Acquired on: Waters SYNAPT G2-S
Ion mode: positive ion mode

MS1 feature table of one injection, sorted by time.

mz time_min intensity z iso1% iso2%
462.565 10.75 4.8e4 1 10 -
183.117 10.75 4.5e4 1 20 -
128.062 10.75 4.5e4 - - -
152.062 10.75 4.3e4 - - -
178.077 10.75 3.9e4 - - -
211.147 10.75 3.7e4 1 17 -
199.148 10.75 3.6e4 1 18 -
366.172 10.75 3.5e4 1 19 -
153.069 10.75 3.5e4 - - -
293.225 10.75 3.4e4 1 24 -
352.156 10.75 3.2e4 - - -
354.172 10.75 3.2e4 - - -
155.085 10.75 3.1e4 - - -
295.204 10.75 3.0e4 1 26 -
241.158 10.75 2.9e4 1 17 -
368.187 10.75 2.9e4 - - -
223.148 10.75 2.9e4 1 18 -
225.163 10.75 2.8e4 1 19 -
169.101 10.75 2.8e4 - - -
420.219 10.75 2.7e4 1 31 -
213.163 10.75 2.6e4 1 19 -
157.101 10.75 2.4e4 1 14 -
142.077 10.75 2.3e4 - - -
463.304 10.75 2.3e4 - - -
194.108 10.75 2.3e4 - - -
185.132 10.75 2.2e4 - - -
167.085 10.75 2.2e4 - - -
227.179 10.75 2.2e4 1 19 -
229.158 10.75 2.1e4 - - -
181.101 10.75 2.0e4 - - -
237.163 10.75 2.0e4 1 22 -
463.217 10.75 2.0e4 - - -
193.101 10.75 1.9e4 - - -
197.132 10.75 1.9e4 1 23 -
171.117 10.75 1.9e4 1 16 -
463.127 10.75 1.8e4 - - -
195.116 10.75 1.8e4 - - -
241.195 10.75 1.7e4 1 19 -
115.054 10.75 1.6e4 - - -
277.194 10.75 1.5e4 - - -
243.174 10.75 1.5e4 - - -
295.241 10.75 1.4e4 1 21 -
166.075 10.75 1.4e4 - - -
444.254 10.75 1.4e4 1 31 -
143.085 10.75 1.4e4 - - -
129.069 10.75 1.4e4 - - -
263.178 10.75 1.3e4 1 29 -
156.092 10.75 1.3e4 - - -
462.769 10.75 1.2e4 3 64 -
408.218 10.75 1.1e4 1 24 -
154.076 10.75 1.1e4 - - -
168.081 10.75 1.0e4 - - -
255.173 10.75 1.0e4 - - -
484.247 10.81 3.9e4 1 26 -
516.296 10.81 1.4e4 - - -
539.281 10.90 1.2e5 1 29 -
554.251 10.90 6.7e4 1 28 15
502.257 10.90 5.7e4 1 27 -
413.264 10.90 5.0e4 1 25 -
395.254 10.90 2.6e4 1 27 -
500.245 10.90 1.9e4 - - -
520.268 10.96 2.4e5 1 26 8
560.260 10.96 4.8e4 1 29 -
655.273 10.96 2.1e4 - - -
536.239 10.96 1.8e4 - - -
447.269 11.02 2.3e4 - - -
412.283 11.11 1.5e6 - - -
430.293 11.11 3.5e5 - - -
387.251 11.11 2.2e5 - - -
369.241 11.11 1.1e5 - - -
351.230 11.11 6.0e4 - - -
542.249 11.11 2.7e4 1 33 -
273.183 11.11 1.3e4 - - -
355.262 11.17 1.3e6 1 23 3
373.272 11.17 3.2e5 - - -
671.336 11.17 1.5e5 1 36 10
411.324 11.17 5.9e4 1 31 -
613.334 11.17 5.4e4 - - -
631.344 11.17 5.1e4 1 35 9
476.281 11.17 4.8e4 1 33 -
393.313 11.17 4.6e4 1 28 -
159.117 11.17 4.1e4 1 13 -
478.260 11.17 3.6e4 1 29 -
685.352 11.17 2.9e4 - - -
309.256 11.17 2.5e4 - - -
145.101 11.17 2.4e4 - - -
255.210 11.17 2.0e4 - - -
173.132 11.17 2.0e4 - - -
473.322 11.17 2.0e4 1 32 -
161.132 11.17 1.7e4 - - -
487.337 11.17 1.6e4 - - -
469.327 11.17 1.5e4 - - -
325.252 11.17 1.3e4 - - -
505.311 11.17 1.3e4 - - -
147.117 11.17 1.2e4 - - -
131.086 11.17 1.1e4 - - -
341.246 11.17 1.1e4 - - -
353.246 11.26 1.5e6 1 23 -
429.259 11.26 6.2e5 - - -
335.236 11.26 5.3e5 1 22 -
431.275 11.26 5.2e5 - - -
371.257 11.26 4.8e5 1 23 -
389.267 11.26 1.5e5 - - -
271.168 11.26 1.4e5 - - -
285.184 11.26 3.0e4 - - -
307.241 11.26 2.4e4 - - -
365.282 11.26 2.4e4 - - -
245.153 11.26 2.3e4 - - -
426.300 11.26 1.6e4 - - -
251.179 11.26 1.4e4 - - -
423.287 11.26 1.3e4 - - -
645.322 11.26 1.3e4 - - -
685.316 11.26 1.1e4 - - -
299.138 11.32 1.5e4 - - -
443.312 11.32 1.3e4 1 48 -
367.297 11.32 1.2e4 - - -
303.231 11.32 1.1e4 - - -
504.273 11.40 1.7e5 1 26 -
486.263 11.40 1.2e5 1 26 -
301.215 11.40 5.8e4 - - -
453.297 11.40 2.8e4 1 32 -
208.063 11.40 2.2e4 - - -
382.203 11.40 2.2e4 - - -
126.022 11.40 2.1e4 - - -
201.163 11.40 1.9e4 - - -
354.172 11.40 1.8e4 - - -
175.148 11.40 1.4e4 - - -
435.287 11.40 1.3e4 - - -
464.281 11.47 3.6e6 1 27 7
522.284 11.47 4.4e5 1 26 8
339.267 11.47 1.0e5 1 22 3
437.303 11.47 8.0e4 1 29 -
512.334 11.47 6.9e4 - - -
399.324 11.47 6.9e4 1 28 -
538.255 11.47 6.0e4 - - -
417.334 11.47 5.4e4 1 28 -
475.337 11.47 4.0e4 1 26 -
321.256 11.47 3.3e4 1 25 -
439.318 11.47 3.0e4 - - -
457.328 11.47 3.0e4 1 25 -
419.292 11.47 2.1e4 - - -
467.313 11.47 2.0e4 1 33 -
421.308 11.47 1.5e4 - - -
215.179 11.47 1.3e4 - - -
449.304 11.47 1.3e4 - - -
187.148 11.47 1.1e4 - - -
407.292 11.47 1.1e4 1 36 -
465.318 11.47 1.1e4 - - -
355.262 11.53 5.4e5 1 23 -
482.291 11.53 1.7e5 1 28 -
544.266 11.53 7.9e4 1 27 8
381.314 11.53 4.0e4 1 30 -
397.270 11.53 3.9e4 - - -
502.296 11.53 2.6e4 1 34 -
427.319 11.53 1.9e4 - - -
556.221 11.53 1.8e4 1 29 46
518.321 11.53 1.5e4 - - -
560.240 11.53 1.1e4 - - -
413.303 11.61 2.3e5 1 44 -
489.317 11.61 1.2e5 1 25 -
431.313 11.61 7.5e4 1 28 -
615.312 11.61 7.0e4 - - -
593.330 11.61 5.6e4 - - -
357.277 11.61 5.4e4 - - -
522.321 11.61 1.9e4 - - -
597.340 11.61 1.5e4 - - -
469.292 11.61 1.4e4 1 34 -
479.280 11.61 1.1e4 - - -
504.310 11.68 7.1e4 1 30 -
501.317 11.68 3.2e4 - - -
105.070 11.68 2.1e4 - - -
478.295 11.68 1.5e4 - - -
485.323 11.68 1.1e4 - - -
463.303 11.76 4.8e4 - - -
516.312 11.76 4.4e4 1 34 -
455.313 11.76 3.9e4 1 30 -
839.457 11.76 3.7e4 - - -
671.335 11.76 3.7e4 - - -
839.657 11.76 3.1e4 - - -
839.256 11.76 2.7e4 - - -
395.293 11.76 2.7e4 1 29 -
839.857 11.76 2.3e4 - - -
633.354 11.76 2.1e4 - - -
471.307 11.76 2.0e4 - - -
485.286 11.76 1.9e4 1 33 -
495.305 11.76 1.5e4 - - -
271.205 11.76 1.3e4 1 20 -
445.293 11.76 1.3e4 - - -
411.288 11.82 1.1e5 1 30 -
429.298 11.82 9.8e4 - - -
487.301 11.82 7.4e4 - - -
629.329 11.82 5.2e4 1 39 -
425.303 11.82 3.7e4 - - -
669.320 11.82 3.3e4 1 39 -
502.326 11.82 3.2e4 1 47 -
657.357 11.82 2.8e4 - - -
443.312 11.82 2.3e4 - - -
393.277 11.82 1.7e4 - - -
409.308 11.82 1.5e4 - - -
447.307 11.82 1.4e4 - - -
534.319 11.82 1.4e4 1 45 -
367.298 11.82 1.2e4 - - -
573.338 11.82 1.2e4 - - -
585.336 11.82 1.1e4 - - -
661.351 11.82 1.1e4 - - -
615.349 11.91 5.3e4 1 34 -
359.218 11.91 2.8e4 - - -
253.194 11.91 2.1e4 - - -
395.329 11.97 1.7e5 1 27 -
413.340 11.97 1.1e5 1 28 -
471.343 11.97 6.2e4 1 31 -
377.319 11.97 6.1e4 1 27 -
475.284 11.97 4.3e4 - - -
493.296 11.97 3.9e4 1 32 -
453.332 11.97 3.8e4 1 29 -
431.350 11.97 3.5e4 1 29 -
546.344 11.97 2.9e4 - - -
511.305 11.97 2.9e4 - - -
489.353 11.97 2.8e4 - - -
603.247 11.97 2.5e4 - - -
591.291 11.97 2.2e4 - - -
475.138 11.97 1.5e4 1 35 19
339.288 11.97 1.5e4 1 22 -
585.275 11.97 1.4e4 - - -
605.244 11.97 1.3e4 - - -
551.298 11.97 1.2e4 - - -
119.086 12.03 1.7e5 - - -
613.335 12.03 6.8e4 1 36 -
655.342 12.03 3.3e4 - - -
397.309 12.03 2.6e4 - - -
653.327 12.03 2.5e4 1 36 -
268.263 12.11 8.1e5 - - -
623.314 12.11 3.1e4 1 28 -
492.307 12.11 1.4e4 - - -
415.319 12.18 4.3e4 1 28 -
583.322 12.18 2.5e4 - - -
361.234 12.18 1.9e4 - - -
327.231 12.18 1.8e4 - - -
423.326 12.18 1.0e4 - - -
518.322 12.26 8.8e5 1 27 -
468.307 12.26 7.7e5 - - -
565.309 12.26 1.2e5 - - -
490.289 12.26 8.9e4 - - -
526.312 12.26 1.2e4 - - -
477.282 12.26 1.1e4 - - -
540.304 12.32 1.8e5 - - -
566.318 12.32 8.1e4 - - -
466.296 12.32 5.3e4 1 30 -
341.304 12.32 4.6e4 - - -
425.343 12.32 4.0e4 - - -
271.205 12.32 2.4e4 - - -
481.231 12.32 2.3e4 - - -
485.285 12.32 1.5e4 - - -
504.311 12.32 1.4e4 - - -
599.355 12.32 1.2e4 - - -
494.323 12.41 6.3e6 - - -
516.304 12.41 7.0e5 1 23 -
496.328 12.41 3.0e5 - - -
688.343 12.41 2.8e5 - - -
457.231 12.41 8.5e4 - - -
332.330 12.41 3.3e4 - - -
533.281 12.41 2.3e4 - - -
522.281 12.41 1.4e4 - - -
361.273 12.47 4.7e5 - - -
502.291 12.47 4.1e5 - - -
478.291 12.47 7.4e4 - - -
526.290 12.53 2.3e6 1 28 -
385.272 12.53 2.2e5 - - -
520.339 12.61 8.7e6 1 50 8
544.337 12.61 1.6e6 1 27 -
502.327 12.61 7.0e5 1 25 -
542.319 12.61 3.5e5 1 25 -
104.107 12.61 2.6e5 - - -
483.247 12.61 6.6e4 - - -
526.326 12.61 4.5e4 - - -
704.512 12.61 3.1e4 - - -
548.294 12.61 1.2e4 - - -
528.408 12.67 3.9e5 - - -
616.460 12.67 1.9e5 - - -
440.356 12.67 1.1e5 - - -
566.319 12.67 1.0e5 1 29 -
660.486 12.67 7.5e4 1 33 -
424.333 12.67 3.1e4 - - -
383.329 12.67 2.1e4 1 30 -
284.330 12.67 2.0e4 1 19 -
544.265 12.67 1.3e4 - - -
365.319 12.67 1.2e4 - - -
184.073 12.76 2.3e6 1 4 1
518.320 12.76 5.7e5 - - -
125.000 12.76 5.6e4 - - -
508.337 12.76 4.7e4 1 28 -
599.436 12.76 3.6e4 1 33 -
314.276 12.76 2.0e4 - - -
547.357 12.82 2.2e6 - - -
568.335 12.82 6.5e5 1 27 -
642.358 12.82 9.0e4 - - -
504.306 12.82 4.4e4 1 38 -
496.339 12.90 8.7e6 1 47 8
478.328 12.90 1.1e6 1 23 -
104.107 12.90 3.0e5 1 5 -
459.246 12.90 5.9e4 1 23 -
480.307 12.96 4.8e5 - - -
462.296 12.96 1.3e5 - - -
339.288 12.96 1.1e5 1 22 -
301.215 12.96 1.0e5 - - -
502.288 12.96 7.3e4 1 24 -
534.293 12.96 6.6e4 - - -
522.355 13.03 8.9e6 1 51 8
504.343 13.03 6.9e5 1 26 -
544.335 13.03 4.0e5 1 24 -
485.262 13.03 5.8e4 1 25 -
560.309 13.03 5.1e4 1 24 -
573.372 13.03 1.4e4 - - -
570.280 13.11 4.2e5 1 27 5
482.359 13.11 3.8e5 - - -
480.343 13.11 1.2e5 - - -
592.262 13.11 8.5e4 1 28 -
552.269 13.11 8.3e4 1 30 -
385.272 13.11 5.0e4 1 25 9
508.336 13.11 2.5e4 - - -
311.236 13.11 2.0e4 1 25 -
465.238 13.11 1.5e4 - - -
506.322 13.11 1.5e4 - - -
608.235 13.11 1.3e4 - - -
502.325 13.11 1.1e4 - - -
548.369 13.17 1.1e6 1 28 -
546.280 13.17 1.5e5 1 26 7
570.350 13.17 1.3e5 1 27 -
528.269 13.17 4.4e4 1 26 -
530.357 13.17 4.1e4 1 30 -
568.262 13.17 3.6e4 1 30 -
106.050 13.17 3.4e4 - - -
361.272 13.17 2.5e4 1 29 -
441.238 13.17 1.4e4 - - -
526.312 13.17 1.0e4 1 30 -
758.566 13.25 2.6e6 1 43 10
510.353 13.25 6.5e5 1 25 4
756.550 13.25 4.6e5 1 43 -
532.335 13.25 8.8e4 1 27 -
508.374 13.25 7.9e4 - - -
732.549 13.25 3.7e4 1 40 11
730.534 13.25 3.1e4 1 42 -
507.326 13.25 1.4e4 - - -
819.510 13.25 1.0e4 - - -
764.519 13.32 4.3e5 1 43 11
536.369 13.32 1.6e5 - - -
623.501 13.32 1.2e5 1 44 10
786.501 13.32 7.3e4 1 44 23
558.351 13.32 2.6e4 - - -
758.682 13.32 2.0e4 - - -
184.073 13.40 8.7e5 1 5 -
125.000 13.40 2.4e4 - - -
769.553 13.40 1.7e4 - - -
802.475 13.40 1.5e4 1 54 24
780.548 13.46 2.2e6 1 44 -
546.351 13.46 1.6e6 1 26 4
778.532 13.46 3.5e5 1 42 -
303.231 13.46 3.3e5 - - -
790.534 13.46 1.6e5 1 44 12
802.532 13.46 1.3e5 1 42 -
721.474 13.46 6.2e4 - - -
794.507 13.46 5.9e4 - - -
812.516 13.46 4.1e4 1 44 17
649.516 13.46 3.9e4 1 44 -
818.507 13.46 2.3e4 - - -
824.521 13.46 1.5e4 1 41 -
286.223 13.46 1.5e4 - - -
799.522 13.46 1.4e4 - - -
846.538 13.46 1.3e4 - - -
753.521 13.46 1.1e4 - - -
524.370 13.52 8.4e6 1 48 8
506.359 13.52 6.2e5 1 26 -
482.322 13.52 3.9e5 1 22 -
341.304 13.52 2.2e5 1 21 -
464.312 13.52 1.8e5 1 22 -
104.107 13.52 1.7e5 - - -
504.304 13.52 5.9e4 1 25 -
525.410 13.52 1.4e4 - - -
421.270 13.52 1.3e4 - - -
461.262 13.52 1.2e4 - - -
520.276 13.52 1.0e4 - - -
562.325 13.61 3.4e5 1 23 9
487.278 13.61 1.3e5 1 22 4
337.273 13.61 5.6e4 - - -
245.226 13.61 3.7e4 - - -
263.236 13.61 3.4e4 - - -
627.467 13.61 2.6e4 1 34 -
550.384 13.67 5.4e5 1 28 5
650.436 13.67 4.9e4 - - -
768.550 13.67 3.7e4 - - -
588.341 13.67 3.1e4 - - -
532.374 13.67 1.5e4 - - -
828.548 13.75 4.3e6 1 49 14
780.548 13.75 2.3e6 1 43 29
796.522 13.75 3.7e5 1 41 15
769.474 13.75 1.6e5 1 45 13
572.366 13.75 1.5e5 1 27 -
721.474 13.75 6.8e4 1 43 11
820.524 13.75 6.4e4 1 43 -
672.418 13.75 6.0e4 - - -
